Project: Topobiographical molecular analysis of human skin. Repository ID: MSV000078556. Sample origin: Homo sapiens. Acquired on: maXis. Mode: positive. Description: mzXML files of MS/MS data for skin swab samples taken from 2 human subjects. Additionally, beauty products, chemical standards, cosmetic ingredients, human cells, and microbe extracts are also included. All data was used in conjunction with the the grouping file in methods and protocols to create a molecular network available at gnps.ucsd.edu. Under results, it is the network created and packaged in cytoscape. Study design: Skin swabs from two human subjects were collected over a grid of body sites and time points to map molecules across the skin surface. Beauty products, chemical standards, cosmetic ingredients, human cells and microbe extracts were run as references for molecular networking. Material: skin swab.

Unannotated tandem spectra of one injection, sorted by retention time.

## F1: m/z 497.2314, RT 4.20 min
mz,intensity
115.055,6
175.119,7
215.117,7
255.067,6
259.092,9
261.110,100
262.113,17
318.179,7
337.109,10
397.700,7

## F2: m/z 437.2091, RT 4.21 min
mz,intensity
119.086,7
142.076,13
226.084,7
235.133,9
317.135,26
318.140,13
377.156,100
378.156,17
435.204,8
435.268,15

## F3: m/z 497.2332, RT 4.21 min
mz,intensity
131.084,7
242.111,7
259.095,12
260.096,10
261.109,100
262.111,19
334.125,7
337.101,9
437.174,9
438.180,9

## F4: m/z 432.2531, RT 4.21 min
mz,intensity
111.082,11
133.101,10
175.110,15
235.132,100
236.135,14
237.134,9
295.155,71
296.158,12
297.161,15
355.179,9

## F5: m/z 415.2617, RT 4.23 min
mz,intensity
166.131,39
167.103,78
172.104,57
227.129,100
247.088,42
259.088,43
261.108,63
329.662,42
407.174,42
409.814,46

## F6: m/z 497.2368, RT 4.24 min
mz,intensity
109.081,8
128.061,9
141.087,8
259.093,73
260.099,12
261.110,100
262.111,17
362.144,9
494.212,10
495.260,8

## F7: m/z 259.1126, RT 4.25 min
mz,intensity
109.100,70
130.064,70
155.068,100
164.078,91
171.062,70
181.063,73
202.924,70
211.062,73
241.141,70
251.147,76

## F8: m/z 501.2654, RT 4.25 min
mz,intensity
155.078,9
189.110,10
191.103,8
209.045,8
261.109,100
262.112,32
337.100,10
369.101,8
386.875,8
403.275,8

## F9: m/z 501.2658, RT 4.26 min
mz,intensity
252.008,5
261.109,100
262.112,31
263.123,10
325.158,6
337.100,14
338.104,8
498.201,12
499.209,7
499.261,8

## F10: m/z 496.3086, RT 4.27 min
mz,intensity
157.086,13
201.110,19
217.109,14
261.110,100
262.112,14
263.147,31
417.228,16
433.206,18
479.252,15
494.218,13

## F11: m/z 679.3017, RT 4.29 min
mz,intensity
143.080,16
292.056,10
337.106,54
338.105,26
365.136,100
366.136,35
436.163,10
469.744,10
569.853,10
676.327,11

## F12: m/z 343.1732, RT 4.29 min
mz,intensity
105.034,50
163.076,100
164.079,11
165.084,6
183.102,6
217.081,7
221.111,9
228.125,6
325.222,6
341.209,7

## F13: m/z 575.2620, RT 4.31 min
mz,intensity
141.073,8
259.084,7
261.108,43
262.114,9
337.104,100
338.108,36
365.131,28
366.153,9
539.022,8
573.309,8

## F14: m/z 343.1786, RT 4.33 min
mz,intensity
105.032,34
141.042,6
163.076,100
164.079,6
183.068,6
258.105,6
263.200,6
271.169,5
275.138,5
341.248,7

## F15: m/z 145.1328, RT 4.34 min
mz,intensity
97.107,12
103.076,92
104.080,15
109.101,43
115.077,34
117.091,100
118.093,11
122.020,9
127.112,17
133.093,11

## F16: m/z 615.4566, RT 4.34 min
mz,intensity
183.069,23
201.081,20
219.089,38
237.101,25
327.182,27
345.196,49
363.206,100
364.207,16
471.300,13
489.312,45

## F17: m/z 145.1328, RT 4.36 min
mz,intensity
99.078,26
103.077,100
104.009,26
104.079,42
109.101,63
115.075,88
116.055,22
117.090,53
117.960,20
127.111,29

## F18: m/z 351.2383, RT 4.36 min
mz,intensity
93.104,34
167.142,34
189.085,34
202.101,37
231.077,32
265.161,38
329.214,33
331.209,53
332.183,33
349.198,100

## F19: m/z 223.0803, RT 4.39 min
mz,intensity
104.982,24
118.997,61
135.080,26
152.023,25
170.085,30
178.965,32
179.056,24
191.001,63
207.033,100
209.010,53

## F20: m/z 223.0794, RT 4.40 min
mz,intensity
133.012,33
151.019,28
191.002,25
193.098,39
194.094,20
201.081,20
202.123,25
207.033,100
209.012,27
219.087,20

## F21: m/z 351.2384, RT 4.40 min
mz,intensity
124.988,63
127.090,63
149.097,56
181.076,98
253.102,63
271.195,63
296.229,100
307.143,56
327.150,56
349.203,72

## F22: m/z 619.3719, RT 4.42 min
mz,intensity
168.105,40
177.112,71
308.961,36
337.102,57
347.090,39
349.192,37
351.214,76
457.277,100
499.657,39
617.358,40

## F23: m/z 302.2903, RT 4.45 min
mz,intensity
137.062,7
142.081,7
183.175,10
234.222,7
236.235,21
248.238,7
264.229,10
266.249,100
267.253,21
285.263,9

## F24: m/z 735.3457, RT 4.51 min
mz,intensity
177.114,88
250.795,82
261.174,79
304.171,79
419.495,79
496.240,94
543.332,94
649.386,100
658.835,88
733.385,88

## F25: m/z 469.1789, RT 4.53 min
mz,intensity
233.076,37
261.112,100
262.115,19
277.174,18
278.915,18
293.172,21
295.727,19
410.128,19
418.274,19
451.261,19

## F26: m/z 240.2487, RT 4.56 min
mz,intensity
91.057,8
105.033,62
106.037,8
146.008,7
156.010,8
163.076,100
164.079,12
183.173,12
199.104,7
223.131,8

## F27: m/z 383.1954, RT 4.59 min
mz,intensity
121.101,94
122.104,42
179.147,37
181.068,45
230.102,45
260.125,36
323.147,100
326.159,39
347.233,36
381.687,37

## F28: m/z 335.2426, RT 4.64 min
mz,intensity
105.036,55
115.043,32
149.062,44
150.065,100
183.131,39
245.118,33
303.097,32
319.181,42
333.201,43
333.320,55

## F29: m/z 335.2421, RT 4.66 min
mz,intensity
147.121,17
149.060,100
150.063,30
150.985,18
156.105,17
167.111,18
237.223,17
296.210,19
307.143,17
314.145,16

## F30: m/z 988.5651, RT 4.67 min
mz,intensity
133.068,38
155.075,56
173.080,61
217.106,41
352.164,50
391.212,39
649.302,41
701.549,39
971.470,100
973.501,42

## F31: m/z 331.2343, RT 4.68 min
mz,intensity
105.032,7
125.094,16
143.106,7
149.060,100
150.064,22
171.102,61
189.113,20
277.217,7
279.191,12
313.211,8

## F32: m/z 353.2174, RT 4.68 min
mz,intensity
99.082,81
101.063,84
105.069,78
112.086,78
136.931,81
147.111,75
277.114,84
288.091,78
334.242,100
351.220,94

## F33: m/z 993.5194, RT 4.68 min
mz,intensity
129.105,63
155.073,63
235.133,100
256.969,61
303.692,63
473.200,71
499.292,76
518.308,63
726.686,71
990.497,74

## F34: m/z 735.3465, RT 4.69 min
mz,intensity
107.046,98
111.049,62
251.160,67
304.209,76
375.216,71
430.232,67
540.620,64
589.838,69
691.300,100
715.327,73

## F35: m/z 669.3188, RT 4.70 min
mz,intensity
113.023,34
114.065,42
169.098,43
170.111,43
185.130,51
273.160,34
337.104,100
343.166,34
432.194,38
552.193,34

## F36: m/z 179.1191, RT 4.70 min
mz,intensity
96.962,34
107.048,29
113.961,29
118.078,30
119.080,35
123.043,45
145.018,33
155.046,31
161.097,100
166.057,36

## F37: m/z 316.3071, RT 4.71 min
mz,intensity
105.034,11
107.076,4
149.061,77
150.064,10
197.189,7
250.253,13
251.259,4
280.263,100
281.267,23
298.272,10

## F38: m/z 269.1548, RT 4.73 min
mz,intensity
111.084,27
113.101,27
129.071,27
151.111,30
167.066,40
171.116,27
249.044,31
249.112,38
253.174,30
267.159,100

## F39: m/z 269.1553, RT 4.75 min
mz,intensity
93.072,26
107.086,24
113.963,21
121.102,29
133.068,23
168.071,22
195.062,36
235.171,28
255.064,25
267.155,100

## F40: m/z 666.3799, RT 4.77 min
mz,intensity
111.044,14
127.075,5
155.070,52
156.073,8
173.081,17
217.107,10
344.129,6
649.306,100
650.311,45
651.310,11

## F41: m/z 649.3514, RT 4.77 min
mz,intensity
111.044,40
113.059,9
127.075,12
137.059,5
155.071,100
156.073,14
173.079,18
217.107,19
337.105,10
605.278,12

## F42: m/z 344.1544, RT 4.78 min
mz,intensity
105.033,58
111.044,23
145.018,22
155.070,67
163.027,20
163.076,100
181.063,19
251.080,71
273.062,43
291.077,22

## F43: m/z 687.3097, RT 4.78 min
mz,intensity
155.068,83
195.115,86
268.054,90
317.094,86
344.133,100
387.054,93
529.672,86
535.321,86
556.687,93
632.312,90

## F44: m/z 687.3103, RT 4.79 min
mz,intensity
80.872,93
107.083,96
253.070,93
255.057,100
286.180,96
335.052,96
361.121,100
388.166,96
446.488,96
603.392,93

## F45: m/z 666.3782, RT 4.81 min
mz,intensity
111.045,16
113.060,5
127.077,10
155.071,50
173.082,11
217.111,9
527.241,8
649.305,100
650.308,43
651.309,7

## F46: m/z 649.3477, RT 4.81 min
mz,intensity
111.045,30
135.082,9
155.070,70
217.108,26
335.219,35
337.104,100
337.229,14
338.109,21
344.124,14
605.283,16

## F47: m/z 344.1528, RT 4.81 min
mz,intensity
105.033,41
106.039,10
145.015,6
159.083,6
163.076,100
164.079,9
251.084,10
255.095,5
273.058,6
309.199,7

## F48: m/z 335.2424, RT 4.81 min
mz,intensity
105.034,73
106.040,59
149.058,100
151.098,46
156.107,42
176.099,47
296.035,56
312.681,47
333.170,46
333.207,54

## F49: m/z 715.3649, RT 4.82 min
mz,intensity
193.120,82
288.288,100
304.157,54
419.197,58
461.254,58
499.221,92
521.300,60
558.702,56
616.378,58
685.349,58

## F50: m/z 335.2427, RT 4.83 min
mz,intensity
105.034,28
139.110,24
142.097,23
149.058,40
150.064,41
206.977,24
221.116,26
223.098,25
229.123,24
333.199,100

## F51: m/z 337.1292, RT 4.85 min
mz,intensity
105.032,17
121.062,16
141.983,19
171.148,19
210.150,16
233.116,18
289.155,17
293.175,17
298.160,16
335.217,100

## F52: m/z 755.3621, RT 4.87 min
mz,intensity
117.070,60
156.090,64
167.087,100
175.114,78
209.128,89
235.150,93
373.194,78
588.809,62
615.317,82
635.256,78

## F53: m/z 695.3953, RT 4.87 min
mz,intensity
111.044,43
137.063,31
151.115,29
186.095,29
201.111,86
217.101,37
261.129,37
433.208,100
555.478,38
599.535,30

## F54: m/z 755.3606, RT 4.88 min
mz,intensity
105.954,54
143.082,59
169.099,100
173.099,52
195.116,71
427.909,54
455.206,89
511.801,57
515.234,71
615.289,62

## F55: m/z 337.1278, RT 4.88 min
mz,intensity
95.085,33
97.105,39
144.093,36
177.125,33
201.095,34
228.119,42
257.087,33
308.095,37
335.186,50
335.216,100

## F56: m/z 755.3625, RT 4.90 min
mz,intensity
92.058,73
141.068,75
155.084,75
169.101,78
195.114,80
209.134,73
253.160,67
435.221,80
455.203,100
615.270,71

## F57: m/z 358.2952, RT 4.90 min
mz,intensity
105.033,13
113.070,8
159.076,27
160.087,14
163.075,100
340.067,8
341.244,32
342.245,15
343.255,9
356.275,11

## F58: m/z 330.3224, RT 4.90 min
mz,intensity
105.032,29
110.072,9
115.006,9
149.060,100
150.070,14
209.065,10
257.138,9
264.269,16
292.270,9
294.282,18

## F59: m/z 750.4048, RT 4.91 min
mz,intensity
129.071,52
141.071,36
155.087,34
195.114,43
235.147,32
373.202,34
553.257,37
613.289,100
614.291,62
673.301,37

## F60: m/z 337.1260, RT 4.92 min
mz,intensity
107.041,14
129.053,13
164.151,15
196.094,14
243.118,13
293.046,13
314.688,13
318.215,20
335.176,32
335.220,100
